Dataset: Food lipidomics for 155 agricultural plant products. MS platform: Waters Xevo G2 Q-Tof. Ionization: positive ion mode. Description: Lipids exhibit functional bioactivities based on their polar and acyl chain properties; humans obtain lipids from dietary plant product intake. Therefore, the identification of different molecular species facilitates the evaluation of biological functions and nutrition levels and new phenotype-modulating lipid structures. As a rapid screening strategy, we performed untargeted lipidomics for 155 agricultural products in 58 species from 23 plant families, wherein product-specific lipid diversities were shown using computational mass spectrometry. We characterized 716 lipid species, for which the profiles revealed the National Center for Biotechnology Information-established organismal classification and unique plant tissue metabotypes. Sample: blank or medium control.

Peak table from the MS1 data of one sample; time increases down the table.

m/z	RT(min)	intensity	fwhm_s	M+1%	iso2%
427.389	8.34	2.3e2	1	-	-
864.781	8.34	2.1e2	1	-	-
834.750	8.34	2.7e2	2	-	-
279.165	8.35	3.7e2	2	-	-
265.146	8.36	1.2e2	2	-	-
199.168	8.36	3.5e2	3	-	-
234.052	8.36	3.1e2	1	-	-
188.198	8.36	3.1e2	2	-	-
392.296	8.36	2.6e2	2	-	-
171.154	8.37	2.7e2	1	-	-
863.783	8.37	4.1e2	2	-	-
697.467	8.37	1.2e2	2	-	-
712.488	8.37	2.3e2	4	-	-
139.120	8.37	1.7e2	1	-	-
167.031	8.38	5.5e2	2	-	-
194.126	8.38	1.6e2	1	-	-
824.744	8.39	2.7e2	4	-	-
191.071	8.39	1.3e2	2	-	-
827.708	8.39	3.1e2	2	-	-
139.040	8.39	1.7e2	2	-	-
219.178	8.40	1.8e2	3	-	-
338.345	8.41	4.3e2	5	-	-
836.760	8.41	3.2e2	3	-	-
849.762	8.41	3.2e2	2	-	-
851.786	8.41	2.6e2	2	-	-
850.787	8.41	2.6e2	1	-	-
828.726	8.41	1.4e2	2	-	-
167.104	8.42	3.0e2	1	-	-
169.134	8.43	2.4e2	3	-	-
419.308	8.43	1.6e2	2	-	-
852.786	8.44	3.3e2	3	-	-
690.496	8.44	2.8e2	3	-	-
688.501	8.44	1.4e2	2	-	-
111.093	8.44	1.3e2	2	-	-
338.340	8.44	4.2e2	5	-	-
129.102	8.44	3.7e2	3	-	-
171.145	8.44	2.8e2	1	-	-
427.376	8.44	4.1e2	2	-	-
850.755	8.44	2.4e2	2	-	-
139.047	8.45	3.3e2	2	-	-
691.514	8.45	2.8e2	2	-	-
243.017	8.45	2.5e2	2	-	-
279.098	8.45	3.2e2	3	-	-
413.254	8.45	2.3e2	1	-	-
153.128	8.45	2.0e2	4	-	-
889.792	8.45	1.8e2	5	-	-
199.162	8.46	4.1e2	2	-	-
191.069	8.46	1.4e2	1	-	-
199.169	8.46	3.2e2	5	-	-
371.310	8.46	2.8e2	2	-	-
198.163	8.47	2.3e2	3	-	-
169.127	8.47	2.0e2	1	-	-
241.207	8.47	2.1e2	2	-	-
158.158	8.47	1.6e2	2	-	-
836.777	8.48	2.7e2	3	-	-
1144.367	8.48	2.3e2	2	-	-
171.150	8.48	3.4e2	2	-	-
1142.354	8.48	2.9e2	3	-	-
209.080	8.48	2.8e2	2	-	-
850.785	8.49	2.4e2	2	-	-
853.789	8.49	1.7e2	2	-	-
1143.365	8.50	2.9e2	1	-	-
131.034	8.50	2.3e2	3	-	-
234.059	8.50	1.6e2	2	-	-
1145.372	8.50	1.5e2	2	-	-
851.771	8.50	3.3e2	2	-	-
427.381	8.50	2.9e2	2	-	-
339.342	8.50	2.7e2	2	-	-
889.791	8.50	2.6e2	2	-	-
167.043	8.50	3.6e2	4	-	-
251.129	8.50	2.7e2	2	-	-
876.792	8.50	2.4e2	2	-	-
890.813	8.50	1.7e2	2	-	-
878.801	8.51	1.3e2	2	-	-
874.802	8.51	4.2e2	5	-	-
199.172	8.51	4.0e2	2	-	-
207.161	8.51	3.9e2	2	-	-
188.200	8.51	3.4e2	2	-	-
129.103	8.51	2.9e2	3	-	-
841.743	8.51	2.4e2	1	47	-
812.770	8.51	1.9e2	4	-	-
413.263	8.52	5.2e2	1	-	-
824.763	8.52	4.0e2	2	-	-
838.788	8.53	2.8e2	2	-	-
139.122	8.53	1.4e2	1	-	-
852.801	8.53	2.8e2	1	-	-
169.088	8.53	2.5e2	2	-	-
158.152	8.53	2.7e2	1	-	-
1143.356	8.54	2.5e2	2	-	-
217.113	8.54	1.8e2	4	-	-
849.765	8.54	5.0e2	3	-	-
875.774	8.54	1.7e2	2	-	-
171.136	8.54	1.7e2	2	-	-
158.157	8.54	1.4e2	2	-	-
209.083	8.55	3.4e2	2	-	-
851.775	8.55	2.6e2	2	51	-
279.162	8.56	5.5e2	3	-	-
171.152	8.56	3.5e2	6	-	-
812.744	8.56	1.2e2	3	-	-
199.179	8.56	2.8e2	2	-	-
